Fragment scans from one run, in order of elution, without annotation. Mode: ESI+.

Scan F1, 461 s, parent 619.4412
[619.440 100] [617.424 4] [558.017 21] [541.009 5] [540.005 66] [477.990 24] [475.995 14] [455.988 10] [415.972 8] [413.978 8] [393.970 11] [351.963 5] [331.953 5] [289.942 4]

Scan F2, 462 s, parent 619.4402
[619.440 100] [617.423 2] [558.016 18] [541.009 4] [540.005 50] [477.988 20] [475.994 12] [457.984 3] [455.988 8] [415.974 6] [413.977 7] [393.971 10] [351.958 4] [331.955 6]

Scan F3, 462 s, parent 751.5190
[751.519 100] [749.496 1]

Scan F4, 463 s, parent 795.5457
[795.546 100] [793.519 1] [729.930 1] [608.563 1] [607.561 2] [606.561 1] [602.023 1]

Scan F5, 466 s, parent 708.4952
[708.496 100] [705.471 2]

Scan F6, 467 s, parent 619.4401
[619.440 100] [558.018 9] [541.007 2] [540.007 24] [477.990 11] [475.995 4] [457.985 1] [455.989 3] [415.972 3] [413.976 3] [393.970 5] [351.960 2] [331.953 2] [289.943 1]

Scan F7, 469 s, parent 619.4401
[619.440 100] [558.017 11] [541.010 2] [540.007 28] [477.990 11] [475.996 6] [455.988 5] [415.974 4] [413.977 4] [393.971 7] [351.960 2] [331.955 3] [321.241 4] [289.943 2]

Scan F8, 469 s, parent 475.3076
[475.308 27] [473.345 100] [473.249 1] [472.801 4] [472.339 1] [472.296 4] [373.225 1] [355.222 1] [345.233 1]

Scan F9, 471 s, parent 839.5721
[839.571 100] [501.260 2]

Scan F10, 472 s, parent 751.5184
[751.519 100]

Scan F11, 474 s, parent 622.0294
[622.030 100] [620.443 28] [619.440 72] [558.017 4] [541.011 1] [540.007 11] [477.988 5] [475.994 3] [455.987 2] [415.974 2] [413.977 2] [393.970 2] [331.954 1] [325.199 14]

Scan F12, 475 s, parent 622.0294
[622.029 100] [620.444 26] [619.440 67] [558.015 5] [541.008 1] [540.007 12] [477.990 6] [475.993 3] [455.987 2] [415.972 2] [413.979 2] [393.971 3] [331.953 2] [325.199 1]

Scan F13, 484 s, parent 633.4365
[631.424 100]

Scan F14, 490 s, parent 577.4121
[577.418 4] [575.414 49] [415.357 3] [399.355 4] [398.351 32] [397.347 100] [379.337 1] [304.189 1] [303.184 7] [285.173 2]

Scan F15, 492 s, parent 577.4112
[577.417 3] [575.415 59] [416.362 2] [415.357 2] [399.355 4] [398.351 35] [397.348 100] [303.187 5] [285.174 2]

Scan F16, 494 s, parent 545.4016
[545.403 100] [283.262 6] [215.130 6]

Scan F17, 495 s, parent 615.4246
[615.424 100] [395.367 5]

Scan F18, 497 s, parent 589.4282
[589.429 100] [558.014 2] [411.368 4] [410.352 5] [409.349 11]

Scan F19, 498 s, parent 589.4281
[589.431 100] [587.416 5] [558.017 3] [511.286 3] [411.363 2] [410.351 15] [409.348 45]

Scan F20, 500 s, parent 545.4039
[545.403 100] [509.289 4] [431.228 6] [376.177 8] [375.170 19] [319.106 6]

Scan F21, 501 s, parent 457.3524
[457.351 100] [439.355 2] [325.288 4] [269.230 3] [245.226 13] [163.152 4] [137.134 2] [121.102 4] [95.086 5] [81.071 3]

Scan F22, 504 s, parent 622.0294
[622.030 100] [558.017 4] [541.008 2] [540.008 12] [477.989 5] [475.993 3] [457.985 1] [455.986 2] [415.973 2] [413.976 2] [393.971 2] [351.961 1] [331.956 1] [289.942 1]

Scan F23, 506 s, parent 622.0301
[622.030 100] [558.017 4] [541.010 1] [540.006 12] [477.990 4] [475.994 2] [457.985 1] [455.987 2] [415.973 2] [413.978 2] [393.971 2] [351.961 1] [331.954 2] [289.942 1]

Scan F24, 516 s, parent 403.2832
[403.282 100] [385.348 8] [312.300 8] [311.294 25] [171.140 6] [107.087 5]

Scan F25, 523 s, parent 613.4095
[613.410 100] [611.434 5] [610.425 4] [283.258 7]

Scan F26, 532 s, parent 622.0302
[622.029 100] [558.016 4] [541.009 1] [540.007 12] [477.989 5] [475.994 3] [455.988 2] [415.973 2] [413.977 2] [393.971 3] [353.955 1] [351.960 1] [331.954 1] [289.943 1]

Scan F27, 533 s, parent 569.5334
[569.536 100] [567.384 8] [551.515 5] [331.302 3] [317.245 5] [313.292 6] [269.134 5] [117.072 5] [117.035 3] [113.079 4]

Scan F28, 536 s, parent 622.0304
[622.030 100] [558.017 4] [541.009 1] [540.006 12] [477.992 5] [475.994 3] [455.988 3] [415.973 2] [413.979 2] [393.971 3] [353.956 1] [351.962 1] [331.954 1] [289.944 1]

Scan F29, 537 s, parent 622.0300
[622.030 100] [558.017 4] [541.011 1] [540.006 11] [477.991 5] [475.994 3] [457.982 1] [455.988 2] [415.974 2] [413.979 2] [393.972 3] [351.961 1] [331.955 1] [289.943 1]

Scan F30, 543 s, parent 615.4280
[615.426 100] [613.432 16] [613.351 3] [427.360 5] [317.174 3]

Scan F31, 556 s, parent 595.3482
[595.347 100] [593.410 10] [593.368 6] [592.415 6] [540.286 5] [539.280 19] [465.213 8] [453.334 5]

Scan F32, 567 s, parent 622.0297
[622.029 100] [558.018 4] [541.011 2] [540.006 12] [477.989 5] [475.993 3] [457.984 1] [455.988 2] [415.970 1] [413.977 2] [393.970 3] [351.960 1] [331.956 1] [289.943 1]

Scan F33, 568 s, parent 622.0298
[622.029 100] [558.017 4] [541.009 1] [540.006 11] [477.990 5] [475.994 2] [457.984 1] [455.987 2] [415.973 2] [413.978 2] [393.970 2] [351.960 1] [331.955 1] [289.944 1]

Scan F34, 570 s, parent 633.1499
[633.151 100] [631.455 4] [631.417 3] [357.072 6] [356.072 3] [355.074 2] [301.061 2] [300.060 2] [299.063 5] [293.177 2] [266.142 2] [248.127 2] [225.043 2] [223.066 3]

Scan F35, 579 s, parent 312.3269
[312.328 100] [149.063 5]

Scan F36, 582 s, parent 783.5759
[780.497 2] [427.349 2] [415.271 3] [414.271 19] [413.267 63] [395.303 4] [394.302 22] [393.297 100] [393.244 3] [302.137 2] [301.141 9] [281.171 2]

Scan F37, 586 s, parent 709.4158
[709.411 100] [707.397 52] [654.354 5] [653.345 6] [652.337 8] [651.340 9] [505.287 6]

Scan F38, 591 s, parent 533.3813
[533.380 100] [411.364 4] [282.278 4] [275.125 4] [249.109 4]

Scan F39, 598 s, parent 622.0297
[622.030 100] [558.016 4] [541.011 1] [540.006 12] [477.990 5] [475.993 3] [455.988 2] [415.974 2] [413.976 2] [395.966 1] [393.972 2] [351.958 1] [331.954 1] [289.944 1]

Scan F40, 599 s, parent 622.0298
[622.030 100] [558.018 4] [541.010 1] [540.007 12] [477.990 4] [475.993 3] [457.982 1] [455.988 2] [415.973 2] [413.978 2] [393.971 2] [353.956 1] [351.960 1] [331.954 1]

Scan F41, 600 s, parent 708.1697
[708.172 100] [706.533 2] [706.461 3] [705.615 3] [705.518 3] [705.478 2] [606.560 3] [413.296 2] [361.028 3] [358.069 2] [357.070 3] [355.065 2] [184.076 5]

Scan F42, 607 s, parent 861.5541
[731.418 14] [676.358 9] [675.349 16] [619.290 16] [581.241 17] [564.238 9] [563.226 18] [528.306 28] [527.298 78] [472.240 24] [471.237 100] [441.299 21] [416.176 23] [415.175 83]

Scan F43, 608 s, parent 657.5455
[655.494 9] [655.450 9] [654.501 5] [411.359 10] [359.287 6] [358.280 23] [357.278 100] [355.263 6] [283.263 5] [261.185 8] [247.171 8] [215.180 12] [201.166 6] [107.085 6]

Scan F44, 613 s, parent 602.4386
[602.438 100] [600.427 12] [599.460 10] [491.320 7] [490.314 15] [413.378 6] [395.370 8] [378.195 5] [125.084 6] [124.087 9]

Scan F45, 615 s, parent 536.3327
[499.274 15] [421.234 19] [383.182 7] [366.170 28] [365.168 95] [327.114 10] [310.110 16] [309.105 100] [299.306 9] [283.278 11] [282.280 31] [254.045 12] [253.043 66] [147.119 8]

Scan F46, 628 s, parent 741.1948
[562.520 19] [544.510 27] [415.039 38] [359.030 53] [355.070 19] [344.977 18] [300.062 30] [299.063 100] [281.052 25] [262.253 90] [239.095 34] [225.043 32] [167.056 32] [149.046 35]

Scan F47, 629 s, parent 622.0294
[622.029 100] [558.017 5] [541.010 2] [540.007 12] [477.990 5] [475.993 3] [457.983 1] [455.988 2] [415.974 2] [413.978 2] [393.971 3] [351.961 1] [331.954 1] [289.942 1]

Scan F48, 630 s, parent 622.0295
[622.030 100] [558.018 4] [541.010 1] [540.006 12] [477.990 5] [475.994 3] [457.983 1] [455.988 3] [415.973 2] [413.978 2] [393.971 2] [351.960 1] [331.954 1] [289.943 1]

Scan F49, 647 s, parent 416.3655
[416.365 25] [205.122 3] [192.110 2] [191.107 19] [177.092 7] [164.083 2] [163.075 2] [153.086 2] [152.079 13] [151.075 100] [150.068 21] [135.080 2] [123.080 5] [122.073 4]

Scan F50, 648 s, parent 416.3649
[416.366 20] [205.122 3] [192.110 3] [191.107 17] [177.091 8] [173.096 2] [164.082 2] [163.076 2] [152.081 14] [151.075 100] [150.068 17] [135.080 2] [123.080 5] [122.072 2]

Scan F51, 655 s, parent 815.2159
[415.038 22] [360.031 14] [359.028 43] [357.072 20] [356.071 35] [355.070 100] [300.061 23] [299.062 68] [285.009 32] [239.096 46] [225.042 19] [221.084 16] [167.056 30] [149.044 16]

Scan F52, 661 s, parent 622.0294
[622.029 100] [558.016 5] [541.010 2] [540.007 12] [477.990 4] [475.994 3] [457.984 1] [455.988 2] [415.974 2] [413.976 2] [393.971 3] [351.960 1] [331.954 1] [289.944 1]

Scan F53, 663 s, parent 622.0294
[622.029 100] [558.015 4] [541.010 2] [540.006 12] [477.990 5] [475.993 3] [455.989 2] [415.973 2] [413.978 2] [393.970 3] [353.956 1] [351.961 1] [331.954 1] [289.943 1]

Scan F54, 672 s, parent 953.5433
[732.418 34] [731.415 51] [729.291 9] [676.352 25] [675.355 49] [621.292 9] [620.291 20] [619.292 50] [564.233 42] [563.231 100] [471.232 10] [415.179 18] [205.122 10] [163.113 17]

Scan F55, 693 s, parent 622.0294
[622.029 100] [558.017 4] [541.009 1] [540.006 12] [477.991 5] [475.995 2] [457.986 1] [455.988 2] [415.973 2] [413.978 2] [393.971 2] [351.961 1] [331.954 1] [289.943 1]

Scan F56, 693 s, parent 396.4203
[396.422 100] [189.166 4] [163.148 3] [161.130 4] [149.131 4] [147.115 4] [135.116 5] [123.117 3] [102.090 3]

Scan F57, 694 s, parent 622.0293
[622.029 100] [558.016 5] [541.010 2] [540.007 12] [477.990 5] [475.994 3] [457.982 1] [455.988 2] [415.974 2] [413.978 2] [393.971 3] [351.961 1] [331.953 1] [289.944 1]

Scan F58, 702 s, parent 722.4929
[665.460 6] [664.458 39] [663.454 65] [609.404 6] [608.396 45] [607.392 97] [553.336 6] [552.333 34] [551.330 100] [497.274 6] [496.270 30] [495.267 81] [440.209 5] [439.204 16]

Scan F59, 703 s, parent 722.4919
[665.461 6] [664.458 30] [663.455 55] [609.399 8] [608.396 42] [607.392 94] [553.334 6] [552.333 39] [551.330 100] [497.272 4] [496.271 24] [495.267 74] [440.207 4] [439.204 13]

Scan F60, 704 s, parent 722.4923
[665.462 6] [664.458 28] [663.455 62] [609.400 8] [608.394 39] [607.392 92] [553.335 6] [552.332 37] [551.330 100] [497.274 5] [496.270 26] [495.266 78] [440.207 5] [439.204 15]

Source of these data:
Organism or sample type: Homo sapiens
Mass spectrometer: maXis
Study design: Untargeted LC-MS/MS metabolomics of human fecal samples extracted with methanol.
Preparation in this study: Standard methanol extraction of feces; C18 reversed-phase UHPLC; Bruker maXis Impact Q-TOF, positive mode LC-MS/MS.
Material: feces
Extract: methanol
Method: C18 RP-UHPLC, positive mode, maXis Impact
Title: DDW fecal samples
Keywords: human, fecal
Accession: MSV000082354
